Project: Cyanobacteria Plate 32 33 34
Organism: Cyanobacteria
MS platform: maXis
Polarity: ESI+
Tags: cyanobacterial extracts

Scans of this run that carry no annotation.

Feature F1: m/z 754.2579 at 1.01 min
peaks = {117.0913: 25, 161.1160: 12, 173.1171: 10, 175.1326: 17, 233.1719: 13, 433.2769: 10, 447.2938: 11, 491.3208: 12, 505.3322: 15, 549.3609: 21, 563.3771: 12, 593.3911: 16, 607.4034: 25, 621.4210: 13, 651.4285: 15, 665.4467: 16, 679.4594: 17, 709.4719: 14, 721.4750: 10, 723.4844: 18, 749.2671: 10, 754.2581: 100}

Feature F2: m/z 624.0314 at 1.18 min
peaks = {270.9838: 4, 289.9471: 3, 331.9517: 4, 351.9570: 4, 393.9689: 6, 395.9653: 5, 413.9781: 5, 415.9770: 4, 455.9848: 6, 475.9926: 6, 477.9870: 10, 540.0110: 12, 541.0305: 3, 558.0143: 5, 622.0286: 100}

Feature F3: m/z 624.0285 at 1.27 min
peaks = {247.9352: 5, 290.9276: 5, 331.9493: 3, 333.9539: 6, 351.9582: 5, 352.9452: 3, 393.9672: 7, 413.9759: 9, 415.9700: 4, 455.9895: 6, 457.9811: 3, 475.9949: 11, 477.9883: 9, 540.0036: 12, 541.0126: 5, 558.0110: 8, 622.0291: 100, 622.1379: 4, 624.0212: 3}

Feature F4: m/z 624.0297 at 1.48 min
peaks = {269.9333: 6, 349.9576: 3, 352.9464: 3, 393.9721: 7, 413.9754: 6, 415.9719: 4, 455.9885: 8, 475.9975: 5, 477.9903: 4, 540.0061: 12, 558.0115: 5, 622.0292: 100}

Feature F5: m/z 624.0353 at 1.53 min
peaks = {125.9918: 4, 168.0000: 4, 269.9372: 3, 289.9451: 3, 331.9497: 7, 351.9604: 4, 393.9710: 5, 413.9779: 4, 415.9743: 3, 455.9869: 4, 475.9934: 5, 477.9877: 6, 540.0062: 12, 558.0177: 5, 622.0295: 100}

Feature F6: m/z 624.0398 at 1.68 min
peaks = {227.9286: 4, 287.9483: 4, 331.9558: 5, 333.9485: 3, 351.9586: 6, 371.9773: 3, 393.9700: 6, 413.9764: 7, 415.9713: 8, 416.9580: 3, 455.9862: 4, 475.9923: 5, 477.9863: 4, 540.0072: 12, 541.0071: 4, 558.0204: 7, 622.0294: 100, 624.0308: 5}

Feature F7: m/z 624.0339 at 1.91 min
peaks = {309.9507: 4, 393.9712: 9, 413.9725: 5, 414.9681: 4, 415.9695: 5, 455.9836: 6, 457.9868: 5, 475.9927: 4, 477.9919: 6, 540.0065: 14, 558.0192: 5, 622.0280: 100, 624.0389: 4}

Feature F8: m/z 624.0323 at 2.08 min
peaks = {287.9434: 4, 331.9529: 4, 351.9600: 6, 393.9702: 4, 413.9767: 4, 455.9840: 4, 475.9918: 10, 477.9858: 6, 540.0071: 12, 622.0295: 100}

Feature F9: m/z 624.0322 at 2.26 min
peaks = {290.9240: 4, 393.9684: 6, 413.9777: 4, 415.9745: 3, 416.9475: 3, 455.9868: 5, 457.9773: 3, 477.9909: 8, 540.0046: 14, 558.0184: 8, 622.0291: 100, 624.0303: 4}

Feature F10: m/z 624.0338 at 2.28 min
peaks = {287.9473: 3, 289.9409: 5, 331.9532: 6, 351.9581: 6, 353.9543: 3, 393.9721: 6, 413.9739: 4, 415.9730: 3, 455.9865: 6, 475.9953: 3, 477.9889: 12, 538.0054: 4, 540.0063: 11, 541.0056: 6, 558.0197: 5, 622.0284: 100, 624.0292: 4}

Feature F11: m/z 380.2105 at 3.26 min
peaks = {181.1223: 21, 182.1263: 3, 198.1487: 3, 203.1043: 100, 221.1142: 11}

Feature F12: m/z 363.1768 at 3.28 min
peaks = {109.1012: 6, 125.0979: 6, 133.0618: 4, 133.1037: 4, 135.1159: 13, 139.0749: 6, 145.1006: 5, 161.0956: 4, 163.1107: 10, 181.1221: 100, 182.1254: 15, 183.1280: 4, 185.1177: 4, 221.1162: 7, 223.1333: 4, 227.1784: 5, 256.1778: 5, 315.1958: 21, 316.1967: 9, 347.2213: 45, 348.2273: 5, 363.1756: 6}

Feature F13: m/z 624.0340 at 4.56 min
peaks = {269.9367: 3, 291.9370: 3, 311.9475: 4, 331.9475: 4, 349.9675: 3, 413.9735: 3, 415.9726: 5, 455.9847: 4, 475.9873: 6, 477.9872: 8, 540.0056: 15, 558.0197: 5, 621.3242: 4, 622.0292: 100, 622.1312: 4}

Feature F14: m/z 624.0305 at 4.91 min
peaks = {457.9806: 3, 475.9903: 5, 477.9891: 5, 540.0046: 11, 622.0299: 100, 624.0288: 4}

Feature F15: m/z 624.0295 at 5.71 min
peaks = {204.9695: 3, 207.9843: 5, 246.9199: 4, 311.9487: 4, 330.9999: 5, 331.9550: 3, 393.9686: 10, 413.9754: 4, 415.9669: 4, 455.9802: 5, 457.9828: 6, 475.9949: 6, 477.9881: 8, 540.0053: 15, 622.0281: 100, 624.0279: 5}

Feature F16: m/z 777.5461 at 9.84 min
peaks = {115.0754: 71, 117.0918: 82, 161.1169: 60, 173.1176: 61, 175.1330: 100, 219.1579: 38, 233.1738: 39, 447.2924: 53, 505.3322: 38, 535.3463: 39, 549.3643: 59, 563.3780: 56, 593.3870: 52, 607.4031: 62, 621.4159: 56, 651.4288: 52, 665.4423: 70, 666.4472: 41, 709.4719: 67, 723.4825: 57, 767.5142: 47, 777.5465: 39}

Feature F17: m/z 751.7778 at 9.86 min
peaks = {101.0600: 60, 115.0752: 68, 117.0911: 73, 161.1174: 52, 173.1160: 80, 175.1333: 98, 233.1754: 47, 447.2943: 70, 491.3179: 49, 505.3324: 67, 549.3616: 72, 561.3616: 60, 563.3765: 67, 564.3772: 48, 607.4046: 65, 621.4175: 67, 651.4330: 40, 665.4429: 100, 679.4598: 41, 709.4700: 54, 723.4846: 68, 751.7758: 55}

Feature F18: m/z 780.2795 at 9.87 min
peaks = {115.0762: 50, 117.0916: 87, 161.1176: 50, 173.1179: 68, 175.1324: 78, 219.1591: 50, 389.2488: 58, 433.2791: 52, 447.2921: 46, 505.3332: 69, 549.3613: 77, 563.3790: 61, 593.3893: 64, 607.4019: 58, 621.4139: 67, 651.4317: 67, 665.4484: 65, 709.4706: 51, 723.4869: 68, 767.5085: 50, 778.5368: 100, 780.2806: 67}

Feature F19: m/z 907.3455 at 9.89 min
peaks = {101.0650: 13, 115.0764: 13, 117.0903: 23, 159.1386: 12, 161.1151: 17, 175.1332: 23, 208.1322: 10, 219.1570: 11, 302.2049: 11, 389.2549: 12, 433.2783: 12, 505.3350: 11, 621.4111: 9, 631.2485: 10, 651.4263: 14, 665.4481: 13, 723.4840: 13, 767.5146: 10, 781.5222: 9, 886.3690: 16, 887.3818: 11, 907.3511: 100}

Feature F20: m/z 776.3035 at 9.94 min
peaks = {115.0751: 55, 117.0908: 66, 161.1167: 100, 173.1167: 53, 175.1322: 39, 219.1584: 43, 233.1745: 45, 389.2522: 46, 447.2934: 42, 504.3263: 40, 505.3363: 49, 549.3608: 79, 563.3738: 48, 593.3876: 40, 607.4004: 64, 651.4302: 62, 665.4439: 72, 679.4578: 39, 709.4716: 67, 723.4882: 67, 724.4901: 41, 767.5125: 53}

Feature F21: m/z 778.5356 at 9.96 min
peaks = {103.0754: 32, 115.0763: 37, 117.0903: 51, 161.1184: 43, 173.1173: 41, 175.1325: 44, 233.1743: 38, 433.2784: 38, 447.2930: 31, 491.3191: 41, 505.3330: 39, 549.3597: 45, 563.3795: 43, 593.3872: 27, 607.4039: 41, 621.4161: 31, 651.4293: 35, 665.4458: 51, 679.4613: 32, 709.4698: 34, 767.5149: 34, 778.5373: 100}

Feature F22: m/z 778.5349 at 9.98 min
peaks = {115.0756: 38, 117.0907: 59, 161.1174: 45, 173.1171: 36, 175.1320: 41, 219.1601: 37, 233.1755: 31, 389.2475: 49, 447.2924: 43, 491.3180: 32, 549.3606: 81, 563.3737: 32, 593.3879: 44, 607.4005: 62, 608.4067: 35, 621.4186: 30, 651.4254: 42, 665.4454: 46, 709.4687: 46, 723.4886: 38, 776.0553: 31, 778.5330: 100}

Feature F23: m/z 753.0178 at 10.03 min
peaks = {115.0756: 38, 117.0923: 100, 161.1166: 55, 173.1173: 41, 175.1333: 56, 219.1578: 58, 233.1737: 33, 447.2959: 37, 491.3188: 62, 505.3343: 34, 549.3613: 69, 563.3760: 66, 607.4054: 72, 608.4041: 39, 621.4197: 38, 651.4335: 40, 665.4437: 79, 679.4598: 40, 723.4858: 60, 724.4894: 31, 737.5105: 52, 753.0213: 88}

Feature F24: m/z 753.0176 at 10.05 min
peaks = {115.0752: 57, 117.0927: 66, 161.1172: 76, 173.1169: 100, 175.1317: 87, 219.1599: 46, 233.1737: 70, 264.2680: 43, 447.2942: 58, 491.3175: 62, 505.3348: 57, 549.3616: 60, 563.3766: 95, 607.3989: 71, 621.4163: 51, 651.4272: 48, 665.4462: 70, 709.4671: 51, 723.4854: 99, 737.4993: 46, 751.0074: 45, 753.0202: 98}

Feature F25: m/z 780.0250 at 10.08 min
peaks = {117.0912: 30, 161.1168: 42, 175.1332: 46, 219.1594: 30, 389.2549: 21, 491.3163: 27, 505.3352: 28, 549.3618: 39, 563.3762: 28, 607.4055: 48, 621.4164: 25, 651.4299: 43, 665.4423: 31, 709.4677: 26, 723.4863: 25, 767.5098: 26, 776.5301: 23, 777.2965: 24, 777.5463: 30, 777.7965: 31, 778.2864: 47, 780.0245: 100}

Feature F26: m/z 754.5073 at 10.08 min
peaks = {115.0754: 49, 117.0916: 43, 161.1179: 30, 173.1168: 31, 175.1334: 52, 219.1593: 39, 389.2511: 37, 447.2923: 46, 505.3358: 35, 549.3655: 35, 563.3757: 31, 593.3881: 33, 607.4022: 33, 621.4185: 48, 651.4290: 37, 665.4433: 36, 709.4700: 32, 723.4863: 51, 737.5033: 35, 751.7728: 35, 752.7739: 37, 754.5077: 100}

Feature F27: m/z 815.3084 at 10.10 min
peaks = {115.0753: 44, 117.0922: 54, 147.1020: 37, 161.1176: 32, 173.1191: 25, 175.1322: 45, 219.1593: 34, 233.1748: 30, 447.2923: 28, 491.3190: 37, 549.3575: 41, 563.3747: 32, 593.3865: 35, 607.4006: 33, 651.4263: 49, 665.4443: 28, 709.4717: 36, 723.4880: 37, 753.4933: 32, 767.5073: 40, 813.5732: 39, 815.3099: 100}

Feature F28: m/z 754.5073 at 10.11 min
peaks = {101.0604: 23, 115.0753: 40, 117.0909: 55, 161.1187: 29, 175.1323: 28, 186.1223: 26, 219.1582: 35, 389.2527: 29, 433.2774: 29, 447.2907: 30, 491.3208: 47, 505.3347: 36, 549.3600: 31, 563.3746: 32, 607.4022: 35, 621.4149: 41, 665.4410: 32, 709.4685: 33, 723.4829: 27, 752.0275: 26, 752.7642: 27, 754.5064: 100}

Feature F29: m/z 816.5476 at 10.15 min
peaks = {117.0925: 38, 161.1175: 24, 173.1163: 20, 175.1317: 28, 447.2892: 23, 491.3172: 23, 505.3322: 21, 549.3563: 28, 593.3840: 19, 607.3979: 27, 651.4261: 25, 665.4464: 27, 710.4724: 21, 723.4868: 30, 781.5258: 20, 809.5596: 18, 813.5672: 25, 813.8159: 38, 814.0707: 37, 814.3188: 28, 814.8097: 45, 816.5494: 100}

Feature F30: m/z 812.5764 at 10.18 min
peaks = {99.0804: 45, 103.0752: 55, 115.0770: 52, 117.0912: 76, 157.1057: 54, 161.1183: 66, 173.1171: 66, 175.1329: 77, 219.1573: 55, 491.3174: 50, 505.3373: 59, 549.3612: 70, 593.3866: 48, 607.4037: 98, 651.4314: 67, 665.4491: 80, 695.4517: 52, 709.4691: 100, 723.4858: 63, 753.4949: 52, 767.5107: 69, 781.5294: 49}

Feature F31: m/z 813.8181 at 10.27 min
peaks = {115.0750: 44, 117.0924: 53, 147.1017: 44, 157.1202: 40, 173.1163: 32, 175.1328: 45, 219.1598: 36, 433.2780: 38, 491.3195: 43, 549.3600: 45, 563.3766: 32, 593.3884: 36, 607.4011: 54, 651.4295: 38, 665.4471: 56, 695.4558: 37, 709.4695: 68, 710.4763: 31, 723.4843: 48, 767.5109: 44, 811.5518: 43, 813.8183: 100}

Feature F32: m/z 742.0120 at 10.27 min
peaks = {115.0758: 64, 117.0913: 89, 161.1169: 87, 175.1325: 73, 219.1577: 74, 389.2523: 87, 433.2786: 56, 447.2932: 63, 491.3194: 52, 505.3325: 84, 549.3601: 100, 563.3778: 63, 607.4006: 77, 608.4067: 42, 621.4188: 90, 665.4442: 55, 679.4592: 75, 709.4715: 45, 723.4851: 73, 724.4889: 43, 737.5077: 45, 742.0117: 67}

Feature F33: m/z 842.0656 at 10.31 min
peaks = {115.0757: 28, 117.0906: 52, 147.1031: 27, 161.1182: 30, 173.1172: 25, 175.1316: 31, 219.1588: 29, 491.3193: 38, 549.3593: 30, 593.3817: 26, 607.4031: 42, 651.4276: 49, 665.4400: 28, 709.4677: 62, 723.4860: 27, 767.5153: 30, 825.5540: 33, 839.3345: 36, 839.5827: 51, 839.8406: 29, 840.3270: 35, 842.0690: 100}

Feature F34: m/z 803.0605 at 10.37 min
peaks = {115.0753: 71, 117.0902: 68, 161.1172: 66, 173.1177: 68, 175.1324: 64, 219.1589: 55, 433.2792: 44, 491.3188: 52, 535.3438: 41, 549.3602: 57, 607.3996: 100, 651.4260: 45, 665.4418: 75, 666.4449: 44, 709.4683: 48, 723.4821: 66, 767.5114: 61, 800.2982: 39, 800.5512: 44, 801.3166: 41, 801.5544: 40, 803.0587: 61}

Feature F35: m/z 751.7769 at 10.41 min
peaks = {97.0652: 47, 115.0767: 52, 117.0915: 72, 161.1172: 48, 175.1334: 100, 219.1592: 77, 233.1750: 58, 433.2700: 48, 447.2932: 87, 505.3366: 79, 549.3605: 86, 563.3707: 97, 607.4021: 71, 621.4160: 68, 651.4281: 52, 665.4431: 66, 679.4600: 79, 709.4717: 75, 723.4814: 100, 749.2738: 51, 749.5111: 49, 751.7761: 52}

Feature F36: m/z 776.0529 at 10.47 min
peaks = {117.0905: 100, 161.1171: 60, 175.1337: 48, 219.1584: 43, 233.1751: 47, 447.2898: 47, 491.3182: 75, 505.3345: 49, 549.3602: 73, 563.3749: 64, 593.3856: 57, 607.4063: 79, 621.4163: 63, 651.4268: 49, 665.4500: 93, 679.4601: 44, 709.4709: 81, 723.4871: 79, 767.5176: 50, 773.2859: 44, 774.2819: 54, 774.5279: 47}

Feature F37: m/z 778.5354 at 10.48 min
peaks = {115.0760: 19, 117.0908: 18, 161.1171: 24, 175.1337: 23, 389.2518: 23, 447.2956: 21, 491.3188: 24, 505.3335: 28, 549.3620: 31, 563.3768: 31, 593.3908: 18, 607.4040: 39, 608.4062: 17, 621.4215: 27, 651.4294: 34, 665.4458: 34, 679.4595: 27, 709.4714: 36, 723.4883: 27, 767.5129: 30, 773.0433: 16, 778.5359: 100}

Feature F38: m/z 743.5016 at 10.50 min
peaks = {115.0749: 33, 117.0911: 29, 161.1158: 27, 173.1178: 25, 175.1337: 33, 389.2494: 26, 433.2781: 30, 447.2928: 32, 491.3176: 33, 505.3365: 30, 549.3605: 29, 563.3785: 38, 564.3789: 24, 607.4025: 47, 621.4174: 34, 665.4454: 48, 679.4634: 32, 709.4708: 25, 723.4849: 50, 737.5022: 44, 741.7625: 24, 743.5016: 100}

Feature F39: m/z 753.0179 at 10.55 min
peaks = {115.0755: 75, 117.0915: 53, 161.1168: 58, 173.1160: 49, 175.1318: 100, 375.2360: 37, 389.2533: 47, 446.2940: 39, 447.2924: 54, 491.3198: 48, 505.3364: 36, 511.3260: 40, 563.3764: 39, 607.4022: 64, 621.4169: 67, 665.4478: 85, 709.4695: 43, 723.4871: 55, 750.5055: 96, 750.7583: 67, 751.5039: 61, 753.0140: 87}

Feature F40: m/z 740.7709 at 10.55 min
peaks = {115.0756: 47, 117.0913: 59, 161.1177: 46, 173.1167: 69, 175.1334: 68, 233.1755: 52, 389.2529: 56, 447.2911: 62, 491.3192: 54, 505.3335: 58, 549.3603: 91, 563.3759: 100, 607.4022: 100, 621.4207: 55, 665.4434: 95, 666.4417: 46, 679.4617: 50, 709.4706: 51, 723.4863: 50, 737.5021: 76, 738.5087: 49, 740.7664: 59}

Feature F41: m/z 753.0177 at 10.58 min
peaks = {115.0760: 63, 117.0912: 51, 161.1159: 55, 179.1140: 50, 389.2501: 44, 433.2810: 44, 447.2914: 46, 491.3196: 43, 505.3350: 51, 549.3610: 64, 563.3770: 45, 607.3985: 71, 621.4146: 41, 651.4244: 43, 665.4457: 64, 679.4633: 48, 723.4828: 42, 750.7579: 61, 751.0070: 69, 751.2478: 40, 751.5139: 41, 753.0169: 100}

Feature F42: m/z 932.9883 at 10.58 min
peaks = {115.0753: 40, 117.0912: 43, 157.1042: 34, 161.1186: 40, 173.1188: 30, 175.1319: 100, 233.1767: 24, 331.2073: 25, 447.2953: 25, 505.3375: 25, 563.3752: 32, 607.4014: 26, 622.4243: 31, 665.4451: 27, 679.4628: 26, 723.4899: 27, 737.5013: 24, 781.5255: 35, 929.6352: 25, 929.9633: 35, 931.3365: 53, 932.9932: 66}

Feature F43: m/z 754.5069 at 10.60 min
peaks = {115.0757: 24, 117.0917: 32, 161.1172: 30, 173.1183: 25, 175.1312: 51, 219.1572: 23, 233.1758: 26, 433.2745: 40, 447.2952: 28, 491.3217: 26, 549.3567: 36, 563.3727: 51, 607.4029: 38, 621.4172: 24, 651.4304: 25, 665.4413: 36, 679.4619: 34, 723.4870: 25, 751.0101: 25, 751.5026: 40, 752.7681: 53, 754.5079: 100}

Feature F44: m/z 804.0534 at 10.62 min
peaks = {115.0751: 42, 117.0910: 48, 161.1174: 39, 175.1328: 37, 433.2763: 35, 447.2920: 32, 491.3199: 42, 505.3353: 39, 549.3588: 30, 563.3762: 39, 593.3876: 31, 607.4022: 73, 651.4316: 35, 665.4477: 47, 679.4600: 31, 709.4700: 36, 723.4879: 35, 767.5128: 33, 781.5273: 32, 801.5547: 31, 802.0375: 27, 804.0523: 100}

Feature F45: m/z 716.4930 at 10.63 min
peaks = {113.0598: 49, 115.0756: 49, 175.1329: 85, 186.1240: 47, 233.1736: 57, 389.2492: 48, 433.2782: 39, 447.2928: 66, 491.3159: 80, 505.3347: 80, 549.3613: 94, 563.3801: 70, 564.3812: 41, 576.3749: 42, 607.4059: 100, 608.4020: 39, 621.4201: 85, 665.4458: 76, 679.4576: 52, 714.2290: 63, 714.4858: 64, 716.4961: 43}

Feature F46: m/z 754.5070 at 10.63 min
peaks = {117.0909: 42, 161.1163: 33, 173.1183: 41, 175.1330: 51, 233.1742: 38, 389.2516: 32, 447.2942: 34, 505.3368: 38, 549.3613: 32, 563.3796: 52, 593.3875: 25, 598.3987: 25, 607.4041: 41, 621.4149: 32, 651.4349: 28, 665.4431: 30, 679.4636: 34, 680.4646: 25, 709.4667: 31, 723.4867: 48, 752.7729: 29, 754.5058: 100}

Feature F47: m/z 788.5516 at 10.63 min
peaks = {103.0743: 60, 115.0761: 62, 117.0903: 100, 147.0992: 84, 161.1188: 91, 173.1174: 88, 175.1323: 86, 219.1599: 85, 505.3362: 89, 549.3582: 72, 593.3851: 80, 607.4033: 81, 621.4163: 65, 651.4290: 69, 665.4483: 96, 679.4562: 70, 709.4683: 65, 723.4813: 76, 767.5119: 60, 786.2886: 76, 787.0273: 73, 788.5530: 83}

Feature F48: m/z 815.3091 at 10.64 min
peaks = {117.0912: 60, 175.1321: 50, 389.2559: 29, 433.2783: 36, 491.3208: 42, 505.3308: 27, 549.3614: 47, 607.4034: 44, 621.4144: 31, 651.4313: 39, 665.4470: 52, 679.4578: 29, 709.4710: 51, 723.4893: 37, 753.4993: 31, 767.5054: 41, 811.5417: 39, 812.5492: 31, 812.7977: 37, 813.0543: 26, 813.5648: 34, 815.3110: 100}

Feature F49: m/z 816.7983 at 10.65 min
peaks = {115.0749: 26, 117.0908: 23, 161.1167: 21, 175.1330: 18, 453.2975: 17, 505.3346: 18, 593.3860: 18, 607.4022: 40, 651.4338: 24, 665.4435: 31, 666.4485: 18, 723.4878: 25, 767.5102: 20, 812.5640: 18, 812.7997: 18, 813.2925: 18, 813.8240: 35, 814.0712: 41, 814.3177: 27, 814.8160: 40, 815.0584: 100, 816.8021: 72}

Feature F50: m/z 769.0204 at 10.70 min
peaks = {115.0754: 40, 117.0909: 67, 161.1174: 41, 173.1157: 36, 175.1327: 62, 219.1589: 36, 233.1719: 41, 389.2495: 35, 505.3362: 51, 549.3632: 57, 607.4005: 48, 608.4010: 28, 621.4189: 32, 622.4218: 31, 651.4280: 34, 665.4434: 69, 679.4633: 33, 709.4692: 34, 723.4879: 51, 724.4945: 33, 767.2796: 30, 769.0156: 100}

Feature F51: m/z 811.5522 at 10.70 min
peaks = {115.0754: 62, 117.0911: 78, 161.1175: 76, 173.1176: 76, 175.1333: 65, 205.1437: 51, 219.1590: 87, 433.2731: 61, 447.2914: 62, 505.3336: 56, 549.3638: 87, 563.3741: 63, 593.3853: 62, 607.3997: 77, 621.4145: 62, 651.4284: 100, 665.4420: 92, 709.4666: 87, 767.5101: 56, 781.5225: 70, 782.5259: 51, 809.5627: 61}

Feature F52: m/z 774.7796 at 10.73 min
peaks = {115.0754: 75, 117.0913: 85, 143.1072: 48, 161.1185: 68, 175.1344: 73, 179.1154: 49, 447.2949: 59, 491.3205: 72, 505.3324: 100, 533.3480: 47, 549.3625: 83, 563.3755: 57, 607.4025: 57, 621.4189: 57, 651.4280: 59, 665.4468: 83, 679.4567: 86, 695.4493: 56, 709.4739: 69, 723.4883: 93, 767.5121: 64, 774.7866: 71}

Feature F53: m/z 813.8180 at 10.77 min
peaks = {115.0753: 39, 117.0911: 57, 147.1011: 46, 161.1185: 53, 173.1170: 38, 175.1324: 49, 331.2045: 39, 549.3613: 59, 607.4041: 64, 651.4281: 45, 652.4341: 42, 665.4466: 59, 695.4530: 40, 709.4699: 56, 723.4858: 51, 753.4963: 48, 767.5106: 45, 810.5579: 40, 810.8083: 47, 811.5521: 52, 811.8004: 60, 813.8183: 100}

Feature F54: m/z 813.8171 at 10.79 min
peaks = {117.0899: 56, 161.1164: 39, 173.1172: 53, 175.1329: 56, 205.1413: 45, 219.1584: 46, 233.1735: 48, 433.2782: 54, 447.2910: 55, 549.3604: 63, 563.3748: 54, 607.4012: 59, 651.4271: 68, 665.4442: 75, 709.4700: 75, 723.4861: 42, 753.4958: 41, 781.5236: 60, 811.5480: 56, 811.8081: 39, 812.0599: 57, 813.8201: 100}

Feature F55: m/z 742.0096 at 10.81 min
peaks = {115.0754: 47, 117.0916: 42, 161.1155: 35, 175.1333: 44, 431.2778: 35, 433.2737: 35, 447.2932: 55, 491.3189: 78, 505.3370: 68, 540.3542: 34, 549.3621: 69, 563.3766: 62, 607.4014: 87, 621.4183: 58, 651.4291: 35, 665.4445: 61, 679.4575: 52, 723.4843: 55, 737.4995: 43, 739.7435: 40, 740.2524: 33, 742.0119: 100}

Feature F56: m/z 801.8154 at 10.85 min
peaks = {115.0748: 69, 117.0910: 82, 161.1169: 45, 173.1162: 52, 175.1313: 95, 233.1742: 51, 433.2779: 62, 447.2909: 51, 491.3161: 61, 505.3326: 74, 549.3582: 64, 550.3634: 44, 593.3837: 56, 607.4013: 94, 651.4276: 66, 665.4425: 100, 709.4711: 56, 723.4854: 57, 767.5081: 64, 798.5491: 48, 799.7920: 57, 800.0415: 53}

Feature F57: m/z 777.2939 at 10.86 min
peaks = {115.0745: 51, 117.0905: 100, 161.1169: 67, 175.1309: 51, 447.2922: 61, 491.3179: 56, 505.3346: 73, 549.3564: 67, 563.3770: 64, 593.3845: 67, 607.4016: 81, 621.4177: 76, 651.4280: 69, 665.4449: 86, 679.4590: 51, 709.4678: 54, 723.4842: 81, 767.5128: 71, 773.2994: 55, 774.2751: 76, 774.5287: 52, 777.2929: 93}

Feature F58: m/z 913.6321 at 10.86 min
peaks = {103.0758: 26, 115.0743: 46, 117.0908: 52, 157.1236: 47, 161.1163: 24, 175.1342: 89, 219.1547: 27, 233.1758: 38, 447.2882: 35, 563.3735: 35, 621.4117: 34, 666.4401: 25, 679.4573: 34, 781.5244: 29, 839.5732: 35, 910.6170: 45, 910.9674: 35, 911.6225: 36, 911.6616: 24, 911.9893: 48, 912.1225: 26, 913.6357: 100}

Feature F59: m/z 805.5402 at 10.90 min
peaks = {115.0750: 13, 117.0907: 23, 447.2887: 15, 482.3135: 13, 491.3160: 16, 505.3339: 17, 549.3618: 24, 563.3757: 15, 593.3835: 15, 607.4036: 22, 621.4167: 13, 651.4279: 20, 665.4407: 14, 709.4712: 20, 723.4879: 20, 767.5130: 14, 781.5293: 15, 802.8110: 18, 803.0614: 14, 803.3148: 13, 803.8019: 40, 805.5411: 100}

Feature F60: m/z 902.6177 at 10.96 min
peaks = {117.0903: 17, 175.1337: 22, 233.1752: 16, 331.2131: 15, 389.2493: 16, 447.2922: 16, 505.3348: 17, 549.3623: 15, 563.3729: 34, 607.3990: 17, 608.4124: 15, 665.4413: 18, 723.4927: 16, 839.5714: 21, 869.5850: 16, 898.6290: 21, 898.9620: 25, 899.3041: 29, 899.6247: 42, 900.2858: 52, 900.6144: 100, 900.9518: 79}

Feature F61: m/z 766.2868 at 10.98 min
peaks = {115.0745: 39, 117.0912: 47, 175.1314: 61, 219.1593: 40, 375.2350: 32, 389.2533: 37, 433.2809: 33, 447.2959: 43, 491.3191: 59, 505.3333: 61, 549.3621: 59, 563.3787: 67, 607.4048: 100, 608.4057: 33, 621.4191: 69, 651.4286: 41, 665.4454: 97, 679.4576: 42, 709.4694: 55, 723.4882: 64, 724.4924: 35, 737.5031: 38}

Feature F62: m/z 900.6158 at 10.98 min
peaks = {117.0911: 31, 161.1173: 15, 173.1187: 29, 175.1339: 31, 186.1224: 15, 389.2553: 15, 447.2935: 17, 505.3310: 21, 563.3774: 23, 621.4131: 19, 651.4304: 19, 665.4462: 18, 679.4607: 20, 680.4597: 16, 723.4849: 22, 737.4974: 21, 781.5289: 16, 896.6150: 18, 896.9567: 15, 898.6314: 47, 898.9662: 57, 900.6154: 100}

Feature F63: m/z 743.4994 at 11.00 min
peaks = {117.0921: 22, 175.1339: 16, 389.2499: 15, 433.2736: 11, 447.2930: 22, 491.3184: 17, 505.3374: 31, 549.3597: 21, 563.3740: 23, 607.4021: 24, 621.4199: 23, 622.4251: 12, 665.4449: 26, 679.4634: 17, 723.4884: 22, 737.5054: 24, 737.7536: 11, 738.0011: 13, 739.9927: 14, 741.0262: 15, 741.7580: 25, 743.4990: 100}
